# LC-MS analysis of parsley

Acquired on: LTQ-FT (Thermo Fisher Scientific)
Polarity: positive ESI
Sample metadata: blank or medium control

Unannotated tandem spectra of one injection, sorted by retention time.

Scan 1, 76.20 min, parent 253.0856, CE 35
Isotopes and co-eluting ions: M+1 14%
ProductMz | relative abundance
---: | ---:
77.0607 | 2
102.9307 | 3
107.0959 | 2
111.0113 | 3
123.0159 | 4
128.9258 | 13
151.0164 | 100
152.0816 | 7
166.9891 | 3
169.1342 | 3
177.0795 | 3
179.1718 | 2
182.9782 | 2
193.1484 | 4
195.0942 | 2
197.0573 | 7
217.2391 | 10
225.1198 | 15
235.1328 | 21
238.0386 | 18
239.1757 | 2
251.2767 | 3

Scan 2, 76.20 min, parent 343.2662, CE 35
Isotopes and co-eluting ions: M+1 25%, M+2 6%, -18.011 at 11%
ProductMz | relative abundance
---: | ---:
122.9329 | 1
307.2370 | 5
325.2167 | 100

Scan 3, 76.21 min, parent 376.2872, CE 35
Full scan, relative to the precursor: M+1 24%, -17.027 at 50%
ProductMz | relative abundance
---: | ---:
106.9496 | 19
108.9946 | 20
126.8825 | 65
132.9683 | 23
136.9860 | 26
138.9541 | 26
214.8832 | 21
225.1425 | 33
240.2805 | 52
265.9722 | 21
268.1815 | 49
273.1779 | 40
278.1333 | 39
302.1389 | 20
326.8710 | 26
339.0654 | 51
339.9629 | 36
341.1058 | 100
344.7773 | 65
348.4163 | 31
359.3362 | 83
367.6892 | 20

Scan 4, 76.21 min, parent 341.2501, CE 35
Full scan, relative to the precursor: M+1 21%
ProductMz | relative abundance
---: | ---:
109.0690 | 2
120.9909 | 4
123.0505 | 2
135.0158 | 4
146.9874 | 1
149.1200 | 2
157.0071 | 1
160.9713 | 1
169.0302 | 1
174.9226 | 1
177.1010 | 1
208.9821 | 2
217.0526 | 1
231.1730 | 2
245.2403 | 2
247.2846 | 5
253.2405 | 1
295.2958 | 1
299.2575 | 2
305.2243 | 3
313.3824 | 1
323.3231 | 100

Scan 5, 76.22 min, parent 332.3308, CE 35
ProductMz | relative abundance
---: | ---:
115.1211 | 1
116.9505 | 6
119.0033 | 93
212.2197 | 100
226.9706 | 1
254.8152 | 2
273.1810 | 1
283.2568 | 1
287.2803 | 1
296.9467 | 2
313.9550 | 5
315.0573 | 11

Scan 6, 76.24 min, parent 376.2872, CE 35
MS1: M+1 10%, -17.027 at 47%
ProductMz | relative abundance
---: | ---:
109.1309 | 27
125.0999 | 10
156.8518 | 15
163.0544 | 10
181.1739 | 15
195.1320 | 11
197.1058 | 20
209.0840 | 14
211.2301 | 16
229.0574 | 14
273.1433 | 9
278.9502 | 13
288.1725 | 8
293.6866 | 8
301.0203 | 14
311.3112 | 15
327.3463 | 11
332.3726 | 21
341.1095 | 100
344.9810 | 22
348.4259 | 16
359.2665 | 72

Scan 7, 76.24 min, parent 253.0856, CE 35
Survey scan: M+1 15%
ProductMz | relative abundance
---: | ---:
103.9736 | 3
108.9842 | 3
122.8522 | 3
128.9917 | 3
129.9315 | 4
148.0976 | 4
151.0801 | 100
152.0774 | 74
167.0452 | 5
180.2290 | 7
183.9551 | 4
193.9040 | 3
195.0493 | 3
198.1359 | 10
201.1562 | 4
208.1835 | 5
211.2704 | 3
225.1128 | 6
226.0969 | 14
233.0435 | 4
236.1285 | 42
239.1796 | 36

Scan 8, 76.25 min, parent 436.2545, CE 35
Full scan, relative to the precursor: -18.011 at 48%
ProductMz | relative abundance
---: | ---:
164.8840 | 7
179.0910 | 15
183.0950 | 8
209.1755 | 16
250.7495 | 7
288.9862 | 6
334.2983 | 18
349.4221 | 7
350.4302 | 9
363.0458 | 6
372.1807 | 6
376.2973 | 27
381.8452 | 6
390.3441 | 14
392.9932 | 7
394.7137 | 23
399.8565 | 11
400.8912 | 36
407.9968 | 6
418.3690 | 100
419.3422 | 20
427.1392 | 16

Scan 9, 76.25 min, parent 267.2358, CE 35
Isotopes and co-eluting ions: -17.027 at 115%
ProductMz | relative abundance
---: | ---:
96.8921 | 22
108.9533 | 8
110.9812 | 7
123.0088 | 24
136.9917 | 8
149.0845 | 6
150.9541 | 13
161.0508 | 8
165.0260 | 10
169.0695 | 33
203.1275 | 8
205.2295 | 6
209.0805 | 62
211.1323 | 20
211.9378 | 6
221.1912 | 22
226.1926 | 9
231.1780 | 17
239.1967 | 20
249.1771 | 100
250.0542 | 10
251.1180 | 20

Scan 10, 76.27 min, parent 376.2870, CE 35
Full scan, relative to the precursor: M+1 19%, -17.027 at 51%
ProductMz | relative abundance
---: | ---:
124.9204 | 11
127.0899 | 15
155.0099 | 13
167.0993 | 20
169.1107 | 7
179.0384 | 11
183.1337 | 12
188.1163 | 9
199.0947 | 12
233.0497 | 7
269.0513 | 6
272.0895 | 7
288.2061 | 16
289.3128 | 9
301.2999 | 11
302.0672 | 19
319.3237 | 9
330.1760 | 31
332.0660 | 12
358.2124 | 83
359.2117 | 100
367.7986 | 13

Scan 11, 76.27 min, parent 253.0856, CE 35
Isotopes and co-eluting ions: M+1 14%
ProductMz | relative abundance
---: | ---:
129.0963 | 9
129.9427 | 4
150.9643 | 100
151.9386 | 74
156.1761 | 4
170.1701 | 4
180.1901 | 13
182.1007 | 6
196.0692 | 8
198.1957 | 6
208.2349 | 4
211.8704 | 4
213.0761 | 4
218.2770 | 4
225.2781 | 7
226.2280 | 10
227.0747 | 4
235.2095 | 12
236.1132 | 38
237.1635 | 26
239.1206 | 19
240.0132 | 6

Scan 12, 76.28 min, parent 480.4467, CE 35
ProductMz | relative abundance
---: | ---:
135.1337 | 11
206.9684 | 10
288.1260 | 7
307.0758 | 11
308.0704 | 12
329.3973 | 16
365.1086 | 10
376.2572 | 8
393.4308 | 32
406.3264 | 13
409.3280 | 9
415.8224 | 32
416.9301 | 11
418.7093 | 10
420.3251 | 23
421.1410 | 12
422.3249 | 8
435.2914 | 10
444.3273 | 9
451.0992 | 8
462.4029 | 100
463.3363 | 8

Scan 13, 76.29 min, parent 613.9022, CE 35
ProductMz | relative abundance
---: | ---:
181.0081 | 45
269.1460 | 44
309.1897 | 50
321.0700 | 48
361.1204 | 45
369.2651 | 100
421.2568 | 53
423.4562 | 61
425.1408 | 40
455.1910 | 42
483.2247 | 72
493.0885 | 33
512.2662 | 33
525.2020 | 35
546.2549 | 57
559.2079 | 36
578.5659 | 81
581.9673 | 58
584.1962 | 36
595.3403 | 95
596.5001 | 54
597.3544 | 35

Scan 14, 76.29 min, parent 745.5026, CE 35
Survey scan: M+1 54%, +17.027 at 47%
ProductMz | relative abundance
---: | ---:
221.0385 | 28
254.7738 | 59
271.1852 | 46
295.1179 | 36
309.2396 | 31
312.1131 | 26
320.1779 | 28
431.2272 | 25
453.1663 | 40
455.2811 | 39
497.2895 | 23
515.4734 | 89
519.1082 | 20
553.2383 | 63
573.5317 | 23
596.9769 | 20
615.3650 | 20
647.2823 | 24
685.4372 | 100
713.4155 | 57
718.0627 | 54
727.4584 | 81

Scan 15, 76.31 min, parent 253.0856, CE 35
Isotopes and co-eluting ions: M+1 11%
ProductMz | relative abundance
---: | ---:
96.1187 | 4
124.1384 | 5
125.0758 | 6
129.0708 | 6
150.9025 | 100
152.0081 | 74
153.0247 | 7
166.1899 | 6
167.1462 | 4
167.9507 | 7
172.0484 | 3
179.0539 | 4
180.1108 | 15
185.1561 | 6
192.1554 | 5
198.2019 | 19
210.9886 | 5
212.8176 | 5
226.1278 | 9
236.0970 | 52
237.2395 | 22
239.0443 | 27

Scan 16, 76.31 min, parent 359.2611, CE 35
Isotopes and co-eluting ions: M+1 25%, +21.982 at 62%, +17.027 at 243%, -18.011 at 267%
ProductMz | relative abundance
---: | ---:
187.0208 | 2
211.2659 | 3
230.0311 | 1
247.2817 | 3
251.2279 | 7
257.1973 | 1
265.2223 | 5
271.0326 | 5
276.0198 | 2
282.6909 | 2
285.2591 | 2
287.0488 | 2
293.8067 | 2
301.2368 | 2
310.0341 | 2
313.0815 | 3
314.7402 | 1
323.2061 | 8
331.1284 | 2
339.8489 | 3
341.2476 | 100
342.2749 | 7

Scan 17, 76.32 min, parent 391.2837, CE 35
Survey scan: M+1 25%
ProductMz | relative abundance
---: | ---:
123.0510 | 6
148.9783 | 100
150.0334 | 48
158.0381 | 7
166.8860 | 42
167.9445 | 20
199.1408 | 7
257.0716 | 7
261.2132 | 13
261.9142 | 11
279.2385 | 18
280.1580 | 35
308.2244 | 5
333.2787 | 6
334.3678 | 10
343.4042 | 6
352.3361 | 7
356.7906 | 26
361.1589 | 9
374.0358 | 11
374.6860 | 21
376.1924 | 6

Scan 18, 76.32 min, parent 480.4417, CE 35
ProductMz | relative abundance
---: | ---:
156.9644 | 13
165.1658 | 21
225.2368 | 13
293.1534 | 12
310.3609 | 14
326.0143 | 17
333.8822 | 22
362.8658 | 37
392.0923 | 41
406.3828 | 12
417.4130 | 22
418.3893 | 12
422.1316 | 25
429.0510 | 20
434.2054 | 18
435.3398 | 15
436.3398 | 23
444.5438 | 35
445.2791 | 34
462.1527 | 100
463.3011 | 18
471.3830 | 78

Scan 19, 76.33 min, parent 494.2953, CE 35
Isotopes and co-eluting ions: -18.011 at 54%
ProductMz | relative abundance
---: | ---:
221.8871 | 11
276.0647 | 19
279.1064 | 9
293.3295 | 9
309.0477 | 9
312.8816 | 13
321.9830 | 12
338.4193 | 25
348.9407 | 24
362.2719 | 21
394.2686 | 29
405.4039 | 19
422.9870 | 15
427.1348 | 14
434.4078 | 15
437.7256 | 34
450.3671 | 9
458.7223 | 37
460.1349 | 13
476.2178 | 100
477.0592 | 45
477.7167 | 10

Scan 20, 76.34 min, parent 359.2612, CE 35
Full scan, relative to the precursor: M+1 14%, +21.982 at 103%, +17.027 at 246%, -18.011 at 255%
ProductMz | relative abundance
---: | ---:
132.9940 | 4
135.1156 | 3
137.1812 | 2
145.0208 | 3
151.1736 | 6
192.9477 | 2
231.1376 | 3
251.3041 | 19
254.8533 | 4
259.1573 | 3
265.3223 | 11
270.1155 | 2
271.1045 | 2
276.0755 | 2
283.2473 | 2
295.9205 | 3
298.3289 | 2
306.8424 | 5
315.2185 | 6
323.3150 | 15
341.2859 | 100
342.4037 | 2

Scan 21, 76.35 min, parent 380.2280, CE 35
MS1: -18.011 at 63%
ProductMz | relative abundance
---: | ---:
154.9224 | 2
165.0017 | 2
178.9858 | 3
184.8427 | 3
194.9601 | 2
208.9643 | 2
237.1677 | 5
251.1353 | 5
267.0193 | 3
281.1836 | 4
289.1678 | 3
293.2906 | 8
309.1394 | 4
321.1466 | 9
323.2049 | 12
335.2139 | 3
353.2975 | 5
362.7099 | 6
363.3172 | 100
364.2924 | 3
365.3070 | 3
372.7555 | 3

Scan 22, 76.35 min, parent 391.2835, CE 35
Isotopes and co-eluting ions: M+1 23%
ProductMz | relative abundance
---: | ---:
113.1066 | 5
122.9936 | 8
149.0371 | 100
150.0047 | 58
166.8197 | 44
168.1006 | 8
210.9360 | 4
226.9761 | 4
264.9371 | 3
279.8693 | 30
289.1688 | 5
313.3180 | 6
315.0244 | 4
327.7969 | 6
330.3375 | 7
335.2364 | 7
340.9221 | 5
343.0106 | 11
346.4133 | 9
374.1710 | 38
377.1950 | 5
383.4323 | 11

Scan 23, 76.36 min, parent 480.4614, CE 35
ProductMz | relative abundance
---: | ---:
295.2578 | 28
355.1402 | 36
361.4172 | 22
364.2744 | 57
392.3487 | 23
402.2497 | 21
402.9049 | 18
411.3034 | 21
415.7385 | 23
420.3139 | 70
421.0317 | 44
423.1521 | 42
426.1873 | 18
427.4228 | 17
430.9251 | 24
439.1661 | 22
444.2748 | 50
445.0977 | 100
462.4474 | 75
463.1884 | 85
465.3192 | 24
471.3466 | 47

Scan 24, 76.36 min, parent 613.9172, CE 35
ProductMz | relative abundance
---: | ---:
223.2707 | 43
234.8172 | 38
283.0505 | 47
309.1255 | 85
333.7264 | 32
341.1160 | 35
367.2059 | 30
381.3295 | 45
424.2164 | 36
425.1964 | 31
441.3597 | 40
479.0066 | 44
483.3734 | 71
522.3002 | 35
524.7137 | 47
525.5815 | 54
534.4033 | 33
539.5574 | 32
577.7739 | 44
581.4286 | 49
595.1971 | 100
597.1081 | 73

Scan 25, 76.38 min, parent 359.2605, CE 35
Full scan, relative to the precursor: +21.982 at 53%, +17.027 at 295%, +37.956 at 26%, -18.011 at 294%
ProductMz | relative abundance
---: | ---:
123.0424 | 2
133.1236 | 2
137.9199 | 1
163.1051 | 1
200.9952 | 2
209.2396 | 2
211.1574 | 3
215.1806 | 1
225.0547 | 1
251.2307 | 8
253.1668 | 3
270.3405 | 3
271.2944 | 3
295.0798 | 3
301.1407 | 2
309.7499 | 2
313.0939 | 8
318.1093 | 2
323.1870 | 6
341.2408 | 100
341.9583 | 10
349.9734 | 8

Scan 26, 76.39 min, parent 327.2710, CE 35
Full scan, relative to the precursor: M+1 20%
ProductMz | relative abundance
---: | ---:
96.9878 | 5
111.0347 | 3
122.9705 | 5
137.0647 | 5
138.0537 | 3
171.0691 | 5
175.0958 | 4
181.1441 | 3
183.0912 | 3
195.0633 | 3
197.1832 | 6
215.2463 | 7
251.0612 | 19
251.7332 | 3
252.9338 | 34
255.1610 | 17
271.1747 | 4
287.7985 | 3
293.2183 | 6
297.3699 | 8
311.1063 | 100
312.0639 | 10

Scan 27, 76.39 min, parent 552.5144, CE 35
ProductMz | relative abundance
---: | ---:
182.0434 | 31
249.1723 | 25
255.2272 | 28
296.0098 | 30
379.0811 | 19
395.1936 | 21
431.3963 | 25
435.3665 | 31
445.0681 | 45
449.0714 | 30
491.1948 | 20
492.4765 | 34
493.1987 | 26
506.4331 | 29
507.6120 | 21
510.1819 | 31
512.4685 | 24
516.6807 | 28
521.2330 | 43
530.2510 | 29
534.4293 | 79
535.6426 | 100

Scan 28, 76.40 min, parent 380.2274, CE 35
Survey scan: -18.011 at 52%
ProductMz | relative abundance
---: | ---:
181.1964 | 7
212.9255 | 12
222.1333 | 5
233.0281 | 4
238.0995 | 5
246.9940 | 5
249.1248 | 6
268.1106 | 7
274.3173 | 4
282.1875 | 9
320.1169 | 7
322.3224 | 19
329.8207 | 7
335.3760 | 5
336.1356 | 4
337.3779 | 14
338.9910 | 5
349.2401 | 5
355.7863 | 4
356.8159 | 7
362.2784 | 100
363.3505 | 27

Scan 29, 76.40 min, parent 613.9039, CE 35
ProductMz | relative abundance
---: | ---:
211.1680 | 20
211.9307 | 23
239.9078 | 20
277.2478 | 32
307.2756 | 44
311.3057 | 36
339.3828 | 22
351.2426 | 50
362.3743 | 20
369.0645 | 50
370.1066 | 29
407.0898 | 28
425.2642 | 39
498.4518 | 33
518.1066 | 56
525.5031 | 30
539.4033 | 20
553.2820 | 82
561.5150 | 100
567.1597 | 24
579.2906 | 36
596.2224 | 71

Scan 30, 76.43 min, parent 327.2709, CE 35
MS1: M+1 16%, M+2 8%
ProductMz | relative abundance
---: | ---:
123.0559 | 4
137.0348 | 3
157.0842 | 3
164.9015 | 3
171.1573 | 3
174.9851 | 7
181.0582 | 4
183.1171 | 3
197.0450 | 5
199.8782 | 4
250.9606 | 23
252.8929 | 30
255.0979 | 16
269.1158 | 4
271.0551 | 6
283.1522 | 7
293.1276 | 4
297.2701 | 7
298.1158 | 5
300.9478 | 5
311.2474 | 100
312.2399 | 11

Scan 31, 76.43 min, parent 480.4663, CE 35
ProductMz | relative abundance
---: | ---:
221.0060 | 21
250.3163 | 14
267.1723 | 19
292.2165 | 13
293.2531 | 36
327.3266 | 11
349.0955 | 14
381.2477 | 11
415.3827 | 43
420.2845 | 23
421.2213 | 13
422.9676 | 11
427.9565 | 23
433.1338 | 10
436.3435 | 15
444.4337 | 13
445.3028 | 36
449.5273 | 36
462.2165 | 61
463.1711 | 100
463.9421 | 13
471.2915 | 58

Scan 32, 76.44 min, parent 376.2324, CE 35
ProductMz | relative abundance
---: | ---:
125.0502 | 23
208.8059 | 24
213.1575 | 14
237.0761 | 14
241.0806 | 14
251.2373 | 14
254.8460 | 31
259.0763 | 17
271.0230 | 11
284.2883 | 17
301.9551 | 20
304.1445 | 10
304.8102 | 10
309.2752 | 20
313.1512 | 17
322.1276 | 23
330.2413 | 20
340.3297 | 22
341.2278 | 18
349.3775 | 25
358.0764 | 100
358.9655 | 63

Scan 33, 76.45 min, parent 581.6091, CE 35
ProductMz | relative abundance
---: | ---:
193.0149 | 15
335.3177 | 35
337.3882 | 19
339.1561 | 18
349.3873 | 23
361.2060 | 25
393.0077 | 23
409.0197 | 15
456.0781 | 14
467.1294 | 37
475.5380 | 14
479.2863 | 23
480.8240 | 17
495.2795 | 23
504.3899 | 20
521.2824 | 75
523.4642 | 28
531.8906 | 19
533.5377 | 17
557.3561 | 18
563.4880 | 100
564.2442 | 36

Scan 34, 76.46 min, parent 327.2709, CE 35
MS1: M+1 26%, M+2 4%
ProductMz | relative abundance
---: | ---:
95.0127 | 5
111.9291 | 4
123.0574 | 6
175.0454 | 10
176.9432 | 4
180.8579 | 5
183.0716 | 10
197.1820 | 6
215.0689 | 6
231.1139 | 4
249.2419 | 4
250.8177 | 41
252.9494 | 72
255.0258 | 30
266.9601 | 13
273.2073 | 4
283.2835 | 8
287.8672 | 14
293.0789 | 6
297.1184 | 18
311.1909 | 100
312.1500 | 12

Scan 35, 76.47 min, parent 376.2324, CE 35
ProductMz | relative abundance
---: | ---:
109.0665 | 8
126.8917 | 24
151.0307 | 9
152.9328 | 10
157.1796 | 9
165.0118 | 17
171.0726 | 30
219.0503 | 16
227.0469 | 8
243.2009 | 15
259.2361 | 20
276.1921 | 18
295.2150 | 9
300.3245 | 62
311.1953 | 41
314.0646 | 23
320.1818 | 11
323.1337 | 8
338.3794 | 18
341.1656 | 100
345.2374 | 15
364.2252 | 9

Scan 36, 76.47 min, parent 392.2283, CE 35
ProductMz | relative abundance
---: | ---:
111.1528 | 3
126.9396 | 4
149.0236 | 100
150.1152 | 27
153.1687 | 4
167.0666 | 21
167.8667 | 9
182.2109 | 5
210.9806 | 8
251.3168 | 4
261.1425 | 5
295.1075 | 3
301.3195 | 3
309.2746 | 4
317.1325 | 3
323.2526 | 5
343.1686 | 20
351.3564 | 5
357.2729 | 4
373.2026 | 7
374.3367 | 5
375.0066 | 7

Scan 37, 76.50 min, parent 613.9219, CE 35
ProductMz | relative abundance
---: | ---:
253.0973 | 33
267.9370 | 44
290.3259 | 36
293.1117 | 40
297.8870 | 62
325.3893 | 33
393.3661 | 35
411.4175 | 41
417.0029 | 35
423.0966 | 35
427.4302 | 43
441.4193 | 34
457.4343 | 43
482.6860 | 36
490.4810 | 33
497.7399 | 49
550.4691 | 46
553.2976 | 88
555.4736 | 41
568.0588 | 45
595.4595 | 100
596.4233 | 70

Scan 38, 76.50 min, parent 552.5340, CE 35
ProductMz | relative abundance
---: | ---:
171.1508 | 19
179.1443 | 21
247.2889 | 20
307.2111 | 27
312.3810 | 19
313.1678 | 22
337.3997 | 36
344.2701 | 34
349.2322 | 48
367.3468 | 20
402.2231 | 26
412.0956 | 24
432.7023 | 22
451.3632 | 19
481.1526 | 32
506.7533 | 21
509.5944 | 19
516.9728 | 41
528.1011 | 27
533.3666 | 31
534.3136 | 100
535.5218 | 50

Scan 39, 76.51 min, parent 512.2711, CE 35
ProductMz | relative abundance
---: | ---:
260.7694 | 21
266.2222 | 16
281.1198 | 16
284.3568 | 9
293.2388 | 9
309.1081 | 11
354.3093 | 12
380.2680 | 13
382.3920 | 11
385.9209 | 13
409.8408 | 8
426.3834 | 12
448.9293 | 10
451.0735 | 16
452.2292 | 33
454.2590 | 26
465.8217 | 9
470.8471 | 11
477.1727 | 28
478.1124 | 17
494.1981 | 100
495.2977 | 24

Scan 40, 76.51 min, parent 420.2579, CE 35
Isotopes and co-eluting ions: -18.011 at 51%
ProductMz | relative abundance
---: | ---:
123.0963 | 17
220.1000 | 10
249.0403 | 10
279.1647 | 26
283.2536 | 12
312.8486 | 18
319.1024 | 17
324.0845 | 34
332.3715 | 22
340.3135 | 32
342.9162 | 14
349.4010 | 22
355.3533 | 28
360.2844 | 22
361.3566 | 12
363.3430 | 13
371.3753 | 9
375.0899 | 12
379.1514 | 8
389.2796 | 9
402.2535 | 100
403.1649 | 44

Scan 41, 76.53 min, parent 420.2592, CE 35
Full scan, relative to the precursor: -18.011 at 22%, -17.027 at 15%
ProductMz | relative abundance
---: | ---:
123.0953 | 27
154.8692 | 18
168.0068 | 19
179.1884 | 28
224.2828 | 19
235.9797 | 20
290.1622 | 19
297.0358 | 36
311.3167 | 25
333.1271 | 24
342.9290 | 20
346.8423 | 18
357.1099 | 20
358.2963 | 32
361.2657 | 33
369.1721 | 25
374.3722 | 24
377.3870 | 26
384.3279 | 90
385.1281 | 21
402.4416 | 100
403.1722 | 46

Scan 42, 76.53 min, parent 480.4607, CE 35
ProductMz | relative abundance
---: | ---:
251.2316 | 19
257.1173 | 21
285.3006 | 25
292.2856 | 13
294.1304 | 30
323.2145 | 34
336.3599 | 17
373.8998 | 24
385.7077 | 17
398.3943 | 15
406.3972 | 36
415.1696 | 41
416.7441 | 17
422.3741 | 25
423.2260 | 33
427.0674 | 15
434.4039 | 22
435.9330 | 30
448.0112 | 18
462.2095 | 100
463.0049 | 35
471.2751 | 72

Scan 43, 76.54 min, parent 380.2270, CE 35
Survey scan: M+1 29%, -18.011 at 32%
ProductMz | relative abundance
---: | ---:
123.0852 | 17
159.1003 | 13
163.0933 | 5
174.1967 | 11
185.2080 | 6
223.1614 | 10
260.1745 | 7
304.2426 | 17
305.2648 | 6
306.2473 | 7
316.2284 | 9
320.2593 | 12
321.2687 | 13
322.1796 | 12
323.3521 | 5
333.9760 | 13
336.8887 | 11
339.2054 | 10
345.2763 | 8
362.2369 | 100
371.8022 | 9
376.0225 | 5

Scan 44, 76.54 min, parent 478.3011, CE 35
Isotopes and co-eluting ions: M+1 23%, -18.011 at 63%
ProductMz | relative abundance
---: | ---:
157.0298 | 19
158.8637 | 12
165.0573 | 22
238.1303 | 17
281.2814 | 15
294.7171 | 19
302.2225 | 17
323.3734 | 19
329.8963 | 29
337.9082 | 10
341.2694 | 12
375.4372 | 16
380.1428 | 10
418.2485 | 15
419.3175 | 19
420.3166 | 12
433.3869 | 22
442.8894 | 29
455.8243 | 27
460.5066 | 100
461.3044 | 29
463.1737 | 32

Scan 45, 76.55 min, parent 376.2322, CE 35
ProductMz | relative abundance
---: | ---:
108.9875 | 17
126.9210 | 16
148.1576 | 16
169.0717 | 12
229.2167 | 22
230.8499 | 36
237.2559 | 14
268.0853 | 11
277.9333 | 12
311.3431 | 16
317.0768 | 23
318.2129 | 18
327.0165 | 33
328.7177 | 13
330.2366 | 12
331.2066 | 19
341.1832 | 71
346.3118 | 12
357.2209 | 20
358.3011 | 75
359.0736 | 100
360.8687 | 17

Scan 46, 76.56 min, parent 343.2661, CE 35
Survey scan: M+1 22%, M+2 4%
ProductMz | relative abundance
---: | ---:
109.0122 | 1
247.1948 | 2
307.2601 | 4
325.2366 | 100

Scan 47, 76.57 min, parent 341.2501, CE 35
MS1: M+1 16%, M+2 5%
ProductMz | relative abundance
---: | ---:
109.0184 | 2
121.0426 | 3
135.0394 | 4
142.9449 | 1
147.0756 | 2
149.0712 | 3
151.1762 | 1
157.0025 | 1
161.0116 | 3
172.9841 | 2
183.0659 | 1
187.1296 | 1
205.2074 | 1
209.1684 | 2
217.1490 | 1
231.1405 | 2
245.1678 | 2
247.2996 | 6
299.3482 | 2
305.3381 | 3
323.1862 | 100
323.9339 | 1

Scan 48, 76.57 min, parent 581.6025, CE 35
ProductMz | relative abundance
---: | ---:
277.2112 | 44
285.0186 | 15
337.1394 | 50
349.1995 | 24
391.3480 | 24
405.4677 | 38
407.1915 | 21
423.4442 | 30
425.1505 | 20
433.4284 | 19
437.7682 | 16
451.4199 | 16
467.2643 | 34
493.2722 | 58
507.2720 | 29
521.3592 | 92
523.2385 | 58
533.2357 | 29
534.2159 | 14
535.0024 | 31
563.2922 | 100
564.3795 | 17

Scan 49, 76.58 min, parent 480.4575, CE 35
ProductMz | relative abundance
---: | ---:
185.0654 | 16
219.2024 | 11
241.1578 | 11
249.9290 | 18
269.0005 | 18
291.1159 | 9
306.8026 | 31
375.1497 | 12
377.2458 | 25
389.0107 | 14
392.3560 | 32
395.1428 | 39
398.4326 | 9
406.9225 | 14
413.8539 | 10
420.7773 | 19
422.2426 | 35
423.5182 | 31
445.5028 | 9
462.1552 | 100
463.3297 | 36
471.2512 | 78

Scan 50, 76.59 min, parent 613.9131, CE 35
ProductMz | relative abundance
---: | ---:
219.0806 | 35
250.9816 | 27
311.3156 | 24
323.8124 | 35
350.2944 | 24
351.1104 | 29
365.2623 | 44
382.2823 | 24
383.0165 | 25
405.4158 | 32
421.2285 | 25
481.2392 | 28
482.9744 | 23
539.8724 | 23
551.4759 | 23
553.4356 | 100
555.3359 | 51
556.5311 | 26
567.4004 | 24
579.2289 | 30
595.7853 | 39
601.6672 | 34

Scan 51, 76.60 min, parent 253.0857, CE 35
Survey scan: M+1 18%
ProductMz | relative abundance
---: | ---:
103.0740 | 4
108.9615 | 2
113.0027 | 2
121.0795 | 2
122.9770 | 2
129.0058 | 9
150.9888 | 100
152.0355 | 7
157.1409 | 2
159.0112 | 2
164.9115 | 3
166.0646 | 2
167.0106 | 3
169.0487 | 7
175.1304 | 4
177.1180 | 2
185.1336 | 3
197.0695 | 4
225.1254 | 12
235.0835 | 23
238.0650 | 20
239.1460 | 3

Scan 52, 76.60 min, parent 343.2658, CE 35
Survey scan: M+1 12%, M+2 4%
ProductMz | relative abundance
---: | ---:
307.2028 | 5
325.2055 | 100

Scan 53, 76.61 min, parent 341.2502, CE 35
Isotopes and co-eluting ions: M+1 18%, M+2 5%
ProductMz | relative abundance
---: | ---:
109.0500 | 3
121.1159 | 3
123.1023 | 2
135.0121 | 3
147.0153 | 1
149.0291 | 2
157.1012 | 1
161.0023 | 2
163.1564 | 1
173.0329 | 1
183.0366 | 1
189.1047 | 1
209.0793 | 1
217.0736 | 2
231.1687 | 2
245.2429 | 2
247.2030 | 5
259.0298 | 1
295.2288 | 1
299.2990 | 2
305.1418 | 4
323.2253 | 100

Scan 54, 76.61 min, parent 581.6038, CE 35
ProductMz | relative abundance
---: | ---:
253.0828 | 11
269.3263 | 20
277.3442 | 14
279.1783 | 15
337.8854 | 16
342.0901 | 16
392.9225 | 11
409.2352 | 20
435.4622 | 16
439.3714 | 11
449.1323 | 13
463.5212 | 17
467.3365 | 16
475.4048 | 14
493.2675 | 20
521.4006 | 30
523.4717 | 19
535.4703 | 26
539.5568 | 12
545.2816 | 32
563.2330 | 100
564.2969 | 12

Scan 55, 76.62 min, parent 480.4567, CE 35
ProductMz | relative abundance
---: | ---:
161.0579 | 23
254.2189 | 17
281.0348 | 16
298.7983 | 11
309.2914 | 20
320.2452 | 12
355.9142 | 23
382.1738 | 14
393.2925 | 23
415.2171 | 31
418.4124 | 19
420.3829 | 13
421.4501 | 20
422.4008 | 12
424.0844 | 11
429.2454 | 14
436.4031 | 16
439.2333 | 23
443.9295 | 20
444.9069 | 19
462.4144 | 100
463.4041 | 86

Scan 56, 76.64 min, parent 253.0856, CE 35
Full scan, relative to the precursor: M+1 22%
ProductMz | relative abundance
---: | ---:
107.0349 | 2
114.9156 | 2
123.0163 | 5
129.0372 | 7
141.0239 | 1
150.9803 | 100
152.0336 | 4
165.0927 | 2
166.9913 | 2
169.0147 | 3
179.1341 | 3
185.2253 | 2
194.1775 | 1
197.0587 | 3
206.1216 | 1
207.1853 | 2
211.2655 | 3
217.2241 | 6
224.9245 | 6
235.1497 | 12
238.0992 | 22
239.0538 | 4

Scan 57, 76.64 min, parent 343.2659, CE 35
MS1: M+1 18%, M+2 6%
ProductMz | relative abundance
---: | ---:
123.1025 | 1
247.1986 | 2
307.2531 | 3
325.2035 | 100

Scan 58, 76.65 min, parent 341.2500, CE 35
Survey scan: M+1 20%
ProductMz | relative abundance
---: | ---:
106.8701 | 1
109.0352 | 2
120.9529 | 3
123.0463 | 1
135.0125 | 3
143.0220 | 1
147.0555 | 2
149.0751 | 2
156.9641 | 2
161.0587 | 2
183.0719 | 2
205.1989 | 1
209.1241 | 1
217.1235 | 2
231.0984 | 2
245.2032 | 1
247.2689 | 5
253.2059 | 2
277.1619 | 1
295.2860 | 1
305.1495 | 3
323.2491 | 100

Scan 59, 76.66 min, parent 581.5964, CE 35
ProductMz | relative abundance
---: | ---:
251.1989 | 18
277.2034 | 26
279.1450 | 16
293.3455 | 16
307.1178 | 31
327.2662 | 31
350.9677 | 13
407.4494 | 20
409.3967 | 39
411.2964 | 15
417.4383 | 19
423.2755 | 41
451.3342 | 15
467.3959 | 31
470.4763 | 28
477.4466 | 17
507.1679 | 15
520.9333 | 24
521.5628 | 24
535.2205 | 15
563.3402 | 100
564.4993 | 16

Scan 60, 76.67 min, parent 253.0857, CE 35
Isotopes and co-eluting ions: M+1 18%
ProductMz | relative abundance
---: | ---:
121.0894 | 1
123.0349 | 3
128.9435 | 11
140.9933 | 2
150.9328 | 100
151.9660 | 3
167.1440 | 4
168.9869 | 2
177.2290 | 4
178.9850 | 4
185.1054 | 3
193.0920 | 2
195.0490 | 2
197.0952 | 7
207.2259 | 3
211.0625 | 2
217.2001 | 9
218.1255 | 1
225.1371 | 12
235.0995 | 21
238.0463 | 19
239.0709 | 4

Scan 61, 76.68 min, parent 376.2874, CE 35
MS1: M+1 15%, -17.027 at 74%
ProductMz | relative abundance
---: | ---:
166.7942 | 7
169.1631 | 25
181.2040 | 8
185.1483 | 5
194.7759 | 13
225.0608 | 8
269.2842 | 10
286.3489 | 25
288.2689 | 10
290.2343 | 8
299.0978 | 14
300.1990 | 29
313.0569 | 18
316.1938 | 7
330.2687 | 14
341.0859 | 100
342.2404 | 62
348.2387 | 6
358.2264 | 92
358.8987 | 59
359.9516 | 4
367.0810 | 15

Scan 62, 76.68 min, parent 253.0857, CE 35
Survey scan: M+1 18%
ProductMz | relative abundance
---: | ---:
80.9708 | 9
124.0927 | 5
128.9937 | 4
130.0370 | 14
133.9613 | 6
135.1274 | 4
141.0198 | 6
145.0515 | 4
150.9333 | 100
151.9288 | 86
153.0777 | 8
170.1617 | 5
180.0782 | 4
192.0543 | 5
208.0013 | 4
218.0790 | 9
219.2771 | 13
225.1193 | 9
226.0062 | 14
235.9408 | 54
237.1614 | 33
239.0615 | 17

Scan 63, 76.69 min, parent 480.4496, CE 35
ProductMz | relative abundance
---: | ---:
138.8714 | 15
169.0533 | 8
178.2154 | 10
219.2156 | 10
269.3126 | 7
297.3572 | 8
309.2021 | 23
325.3585 | 7
338.1832 | 10
348.2669 | 7
363.3593 | 15
365.2668 | 10
381.3409 | 9
420.1543 | 59
421.3268 | 31
423.7006 | 20
437.3495 | 14
444.4401 | 46
445.2127 | 8
449.0187 | 18
462.2863 | 100
463.2227 | 13
